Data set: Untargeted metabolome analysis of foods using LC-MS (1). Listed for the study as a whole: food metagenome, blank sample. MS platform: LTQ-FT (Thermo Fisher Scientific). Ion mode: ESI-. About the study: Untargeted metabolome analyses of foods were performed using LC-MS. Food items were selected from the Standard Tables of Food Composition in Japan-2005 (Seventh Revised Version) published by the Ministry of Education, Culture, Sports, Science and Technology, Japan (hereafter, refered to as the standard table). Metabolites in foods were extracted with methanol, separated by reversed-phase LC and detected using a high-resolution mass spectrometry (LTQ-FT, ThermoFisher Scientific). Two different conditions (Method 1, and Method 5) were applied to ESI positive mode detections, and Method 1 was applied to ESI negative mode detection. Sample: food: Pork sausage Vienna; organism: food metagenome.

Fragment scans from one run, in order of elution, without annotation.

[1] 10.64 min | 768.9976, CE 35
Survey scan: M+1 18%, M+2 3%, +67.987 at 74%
LARGE (over 30%)	722.936
MEDIUM (5 to 30%)	632.829, 712.371, 727.262
SMALL (up to 5%)	496.927, 504.372, 526.996, 672.651, 687.206, 726.070

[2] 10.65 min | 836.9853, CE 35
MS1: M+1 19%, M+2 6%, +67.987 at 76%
LARGE (over 30%)	769.548, 790.645, 801.426, 807.513, 819.498
MEDIUM (5 to 30%)	479.340, 491.094, 534.476, 611.224, 700.724, 723.332, 778.712, 797.266
SMALL (up to 5%)	765.532

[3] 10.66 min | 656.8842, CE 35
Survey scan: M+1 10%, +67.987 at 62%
LARGE (over 30%)	520.153, 520.810, 588.088, 588.745
MEDIUM (5 to 30%)	384.368, 384.971, 452.452, 453.074, 518.897, 609.910
SMALL (up to 5%)	248.926

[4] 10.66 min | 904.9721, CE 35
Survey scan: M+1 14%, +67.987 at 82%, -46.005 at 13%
LARGE (over 30%)	663.986, 768.615, 769.900, 775.332, 858.713, 885.969
MEDIUM (5 to 30%)	721.203, 813.340, 837.387

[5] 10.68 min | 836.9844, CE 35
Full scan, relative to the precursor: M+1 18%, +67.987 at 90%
LARGE (over 30%)	790.905
MEDIUM (5 to 30%)	496.544, 564.757, 700.897, 705.065, 765.297, 807.981
SMALL (up to 5%)	517.332, 768.616

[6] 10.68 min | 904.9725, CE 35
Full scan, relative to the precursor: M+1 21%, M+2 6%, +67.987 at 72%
LARGE (over 30%)	683.361, 821.114, 886.230, 887.505
MEDIUM (5 to 30%)	496.662, 568.103, 643.055, 722.988, 750.747, 769.320, 837.263, 845.073

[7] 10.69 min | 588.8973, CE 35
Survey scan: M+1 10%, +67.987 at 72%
LARGE (over 30%)	452.706, 520.675
MEDIUM (5 to 30%)	316.904, 384.876
SMALL (up to 5%)	248.971

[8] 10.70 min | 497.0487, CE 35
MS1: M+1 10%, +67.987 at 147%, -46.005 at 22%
LARGE (over 30%)	451.022
SMALL (up to 5%)	225.144, 225.906

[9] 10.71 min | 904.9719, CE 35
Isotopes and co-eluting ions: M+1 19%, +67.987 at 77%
LARGE (over 30%)	419.112, 632.872, 885.966
MEDIUM (5 to 30%)	698.577, 767.128, 768.502, 820.176, 833.012, 837.397

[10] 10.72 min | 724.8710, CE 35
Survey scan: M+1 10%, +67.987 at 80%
LARGE (over 30%)	452.754, 587.944, 588.657, 655.694
MEDIUM (5 to 30%)	316.925, 519.734, 520.842, 587.019, 656.610, 677.951, 679.062
SMALL (up to 5%)	365.294, 541.934

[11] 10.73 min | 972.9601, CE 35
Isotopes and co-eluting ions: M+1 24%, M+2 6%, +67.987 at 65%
LARGE (over 30%)	746.206, 836.752, 871.316, 915.053, 928.956, 944.184, 954.049
MEDIUM (5 to 30%)	323.270, 631.064, 768.497, 824.698, 904.006, 926.898, 933.752

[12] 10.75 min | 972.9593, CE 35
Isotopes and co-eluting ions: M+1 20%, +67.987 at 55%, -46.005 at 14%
LARGE (over 30%)	733.386, 792.288, 814.215, 915.417, 956.191
MEDIUM (5 to 30%)	654.103, 787.332, 804.102, 863.937, 886.203, 924.322, 927.195, 944.073, 949.647
SMALL (up to 5%)	777.284

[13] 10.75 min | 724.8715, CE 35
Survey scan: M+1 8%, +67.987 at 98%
LARGE (over 30%)	452.866, 588.236, 588.854
MEDIUM (5 to 30%)	316.837, 452.222, 520.673, 655.904, 656.785, 678.046
SMALL (up to 5%)	384.894

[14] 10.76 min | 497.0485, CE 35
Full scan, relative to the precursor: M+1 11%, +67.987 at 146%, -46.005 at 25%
LARGE (over 30%)	451.005
MEDIUM (5 to 30%)	225.219, 226.123, 361.054, 478.075, 479.493

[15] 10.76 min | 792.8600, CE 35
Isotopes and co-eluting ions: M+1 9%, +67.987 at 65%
LARGE (over 30%)	520.663, 588.664, 656.739, 724.631
MEDIUM (5 to 30%)	384.821, 452.807, 656.058
SMALL (up to 5%)	316.896, 724.016

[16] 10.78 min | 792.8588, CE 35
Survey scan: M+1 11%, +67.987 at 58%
LARGE (over 30%)	520.755, 588.629, 656.583
MEDIUM (5 to 30%)	316.931, 384.769, 452.767, 724.555

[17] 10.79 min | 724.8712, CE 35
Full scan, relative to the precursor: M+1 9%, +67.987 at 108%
LARGE (over 30%)	452.671, 588.693
MEDIUM (5 to 30%)	520.603, 588.043, 655.813, 656.700, 677.828
SMALL (up to 5%)	317.008, 384.714, 587.317

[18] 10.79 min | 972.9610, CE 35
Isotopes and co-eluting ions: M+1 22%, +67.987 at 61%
LARGE (over 30%)	944.114
MEDIUM (5 to 30%)	637.097, 747.070, 821.029, 888.814, 904.711, 910.934, 927.224, 929.546, 938.409, 956.421
SMALL (up to 5%)	586.881, 915.382, 922.945

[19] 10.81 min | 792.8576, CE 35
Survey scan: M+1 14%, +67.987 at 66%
LARGE (over 30%)	520.693, 588.604, 656.185, 656.807, 724.548
MEDIUM (5 to 30%)	384.784, 452.843

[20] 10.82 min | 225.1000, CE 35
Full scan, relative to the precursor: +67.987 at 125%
LARGE (over 30%)	153.986, 163.088
MEDIUM (5 to 30%)	181.084, 207.076
SMALL (up to 5%)	109.982

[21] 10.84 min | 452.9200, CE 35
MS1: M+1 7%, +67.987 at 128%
LARGE (over 30%)	316.849, 384.863
MEDIUM (5 to 30%)	249.006, 384.052

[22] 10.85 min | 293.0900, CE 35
LARGE (over 30%)	225.100

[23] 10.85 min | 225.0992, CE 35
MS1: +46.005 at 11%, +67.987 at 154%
LARGE (over 30%)	153.999, 163.043
MEDIUM (5 to 30%)	207.088
SMALL (up to 5%)	88.002, 110.024, 181.008

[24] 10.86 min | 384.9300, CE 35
LARGE (over 30%)	248.936, 316.267, 317.034
SMALL (up to 5%)	112.854, 315.111

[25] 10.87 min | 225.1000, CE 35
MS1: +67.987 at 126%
LARGE (over 30%)	153.983, 163.031
MEDIUM (5 to 30%)	181.150, 207.025
SMALL (up to 5%)	87.953, 110.051

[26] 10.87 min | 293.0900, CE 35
LARGE (over 30%)	225.096

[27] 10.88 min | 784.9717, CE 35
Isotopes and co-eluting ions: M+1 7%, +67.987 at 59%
LARGE (over 30%)	649.123, 716.596, 717.269, 738.230, 739.080
MEDIUM (5 to 30%)	316.739, 349.208, 408.783, 512.059, 559.181, 577.098, 632.234, 632.888, 647.424, 692.815, 700.651, 756.198, 767.335, 768.062
SMALL (up to 5%)	225.033, 452.535, 520.976, 603.221, 688.039

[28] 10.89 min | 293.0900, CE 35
LARGE (over 30%)	225.081

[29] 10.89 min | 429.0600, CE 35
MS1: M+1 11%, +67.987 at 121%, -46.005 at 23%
LARGE (over 30%)	229.888, 383.128
MEDIUM (5 to 30%)	213.148, 225.089, 292.827, 345.012, 361.047, 386.999, 400.099, 411.133

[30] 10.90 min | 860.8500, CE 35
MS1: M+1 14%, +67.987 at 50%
LARGE (over 30%)	588.632, 656.663, 724.636, 792.794
MEDIUM (5 to 30%)	317.019, 452.862, 520.751, 723.939, 792.123, 814.948

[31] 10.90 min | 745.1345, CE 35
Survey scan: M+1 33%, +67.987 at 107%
LARGE (over 30%)	608.869, 676.978, 698.907
MEDIUM (5 to 30%)	503.475, 504.998, 517.018, 518.142, 522.913, 541.061, 565.144, 583.268, 590.776, 619.807, 653.165, 658.321, 661.044, 672.640, 674.235, 676.123, 685.195, 716.106, 727.986
SMALL (up to 5%)	340.926, 425.207, 504.247, 667.133, 704.194

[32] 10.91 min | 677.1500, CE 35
LARGE (over 30%)	540.975, 608.999
MEDIUM (5 to 30%)	383.132, 473.167, 608.376, 609.893
SMALL (up to 5%)	456.974, 502.400, 527.314, 596.237, 631.087, 660.207

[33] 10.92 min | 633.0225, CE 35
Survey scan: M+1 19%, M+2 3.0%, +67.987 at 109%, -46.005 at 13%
LARGE (over 30%)	369.113, 547.020, 548.956, 551.523, 564.883, 568.131, 586.193, 604.992
MEDIUM (5 to 30%)	406.194, 432.916, 480.819, 610.797, 615.065

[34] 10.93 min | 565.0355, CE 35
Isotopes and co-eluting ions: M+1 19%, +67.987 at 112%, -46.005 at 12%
LARGE (over 30%)	442.131, 444.990, 496.565, 518.155, 547.877
MEDIUM (5 to 30%)	222.197, 241.108, 259.119, 301.268, 322.243, 348.727, 366.810, 383.189, 384.231, 407.026, 444.038, 447.001, 456.970, 474.930, 480.881, 481.966, 505.009, 523.865
SMALL (up to 5%)	387.346, 536.307

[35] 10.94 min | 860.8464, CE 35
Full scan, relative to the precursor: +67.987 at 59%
LARGE (over 30%)	588.624, 656.596, 724.207, 724.811, 792.672
MEDIUM (5 to 30%)	316.874, 452.713, 520.821, 791.958, 814.871
SMALL (up to 5%)	813.604

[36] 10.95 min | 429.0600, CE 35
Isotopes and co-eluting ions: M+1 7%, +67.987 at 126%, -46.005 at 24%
LARGE (over 30%)	230.206, 344.914, 383.004
MEDIUM (5 to 30%)	359.136
SMALL (up to 5%)	293.124, 361.224

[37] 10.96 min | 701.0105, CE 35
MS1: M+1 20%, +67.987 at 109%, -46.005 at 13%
LARGE (over 30%)	641.153
MEDIUM (5 to 30%)	518.468, 565.070, 632.817, 639.314, 683.226
SMALL (up to 5%)	607.325, 621.136, 666.244

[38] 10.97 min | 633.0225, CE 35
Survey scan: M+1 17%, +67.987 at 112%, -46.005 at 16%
LARGE (over 30%)	548.888, 564.681, 568.068, 587.250
MEDIUM (5 to 30%)	452.950, 530.391, 534.980, 547.150, 593.188, 617.420

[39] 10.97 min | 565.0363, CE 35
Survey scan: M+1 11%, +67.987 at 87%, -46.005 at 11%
LARGE (over 30%)	402.854, 480.886, 518.195
MEDIUM (5 to 30%)	316.243, 319.156, 365.952, 385.204, 389.107, 428.838, 444.913, 479.059, 494.078, 496.881, 504.996, 506.089, 518.879, 523.883, 534.996, 536.341, 546.821
SMALL (up to 5%)	367.369, 398.841

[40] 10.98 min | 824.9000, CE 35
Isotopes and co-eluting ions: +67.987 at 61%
LARGE (over 30%)	688.819, 756.774, 778.784
MEDIUM (5 to 30%)	588.816, 604.550, 616.881, 642.960, 658.477, 672.650, 684.790, 688.217, 711.020, 740.642, 752.543, 756.150
SMALL (up to 5%)	552.764, 621.035, 644.109

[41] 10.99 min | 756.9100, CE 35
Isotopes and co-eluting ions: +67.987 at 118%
LARGE (over 30%)	620.852, 688.712, 710.790
MEDIUM (5 to 30%)	548.898, 552.977, 574.850, 590.880, 604.707, 616.637, 620.197, 642.942, 672.563, 684.715
SMALL (up to 5%)	349.100, 350.047, 650.569

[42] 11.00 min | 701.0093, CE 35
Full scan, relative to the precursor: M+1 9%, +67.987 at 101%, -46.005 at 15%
LARGE (over 30%)	616.836, 632.956, 641.311
MEDIUM (5 to 30%)	388.405, 437.259, 548.603, 598.269, 598.986, 624.022, 629.038, 672.292, 678.323, 682.908, 684.319
SMALL (up to 5%)	594.808, 614.995, 638.918, 652.974

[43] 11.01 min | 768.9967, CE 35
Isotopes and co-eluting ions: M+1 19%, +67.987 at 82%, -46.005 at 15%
LARGE (over 30%)	684.785, 700.815
MEDIUM (5 to 30%)	616.828, 632.683, 708.959, 722.958
SMALL (up to 5%)	586.679, 750.881

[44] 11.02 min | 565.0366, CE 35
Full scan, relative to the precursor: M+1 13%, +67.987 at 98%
LARGE (over 30%)	474.965, 480.901, 496.890, 518.132
MEDIUM (5 to 30%)	321.303, 344.907, 366.286, 388.654, 402.819, 412.699, 447.045, 478.989, 498.075, 504.976, 515.902, 546.998
SMALL (up to 5%)	382.958, 428.023, 444.966, 474.303, 491.500, 535.069

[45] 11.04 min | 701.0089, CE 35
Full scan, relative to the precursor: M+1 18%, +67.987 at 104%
LARGE (over 30%)	616.865, 632.724
MEDIUM (5 to 30%)	548.958, 564.705, 580.689, 640.316, 641.285, 655.034
SMALL (up to 5%)	520.884, 615.017, 628.829, 646.897, 671.008, 681.984, 683.081

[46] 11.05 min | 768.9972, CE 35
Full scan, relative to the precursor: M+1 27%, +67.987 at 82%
LARGE (over 30%)	616.871, 684.715, 700.736
MEDIUM (5 to 30%)	589.027, 607.143, 632.682, 648.990, 708.963, 723.005
SMALL (up to 5%)	548.789, 571.007, 678.773, 722.055, 732.935, 750.947

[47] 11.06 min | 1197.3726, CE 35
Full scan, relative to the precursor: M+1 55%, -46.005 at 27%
LARGE (over 30%)	1133.080, 1162.800, 1173.818
MEDIUM (5 to 30%)	376.131, 398.914, 854.980, 873.290, 938.432, 1017.167, 1114.121, 1115.773, 1126.175, 1166.293, 1167.675, 1175.266, 1178.547, 1179.736
SMALL (up to 5%)	1129.006

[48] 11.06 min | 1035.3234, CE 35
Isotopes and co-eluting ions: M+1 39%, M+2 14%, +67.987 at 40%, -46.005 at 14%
LARGE (over 30%)	888.871, 988.755, 1012.035
MEDIUM (5 to 30%)	651.394, 669.071, 705.188, 792.173, 932.754, 945.150, 950.226, 951.599, 963.389, 966.530, 975.107, 992.693, 999.468, 1014.626
SMALL (up to 5%)	829.908, 1020.851

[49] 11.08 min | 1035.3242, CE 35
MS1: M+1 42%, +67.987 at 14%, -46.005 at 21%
LARGE (over 30%)	966.813, 988.946
MEDIUM (5 to 30%)	543.157, 917.158, 961.037, 962.624, 964.941, 1006.617, 1012.328, 1015.167, 1016.878
SMALL (up to 5%)	915.475, 1028.236

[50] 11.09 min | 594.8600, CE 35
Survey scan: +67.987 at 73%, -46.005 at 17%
LARGE (over 30%)	525.906, 526.970, 547.347, 548.044, 576.622
MEDIUM (5 to 30%)	225.112, 226.102, 474.123, 496.288, 535.066, 549.096, 570.961, 571.919
SMALL (up to 5%)	476.920, 554.253, 577.378

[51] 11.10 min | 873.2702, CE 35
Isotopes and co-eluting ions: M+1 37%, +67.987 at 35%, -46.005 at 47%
LARGE (over 30%)	826.770, 854.674
MEDIUM (5 to 30%)	628.960, 646.762, 704.889, 722.902, 782.912, 788.644, 794.063, 836.826, 847.018, 849.831, 855.461
SMALL (up to 5%)	681.203, 736.849, 740.642, 746.969, 804.501
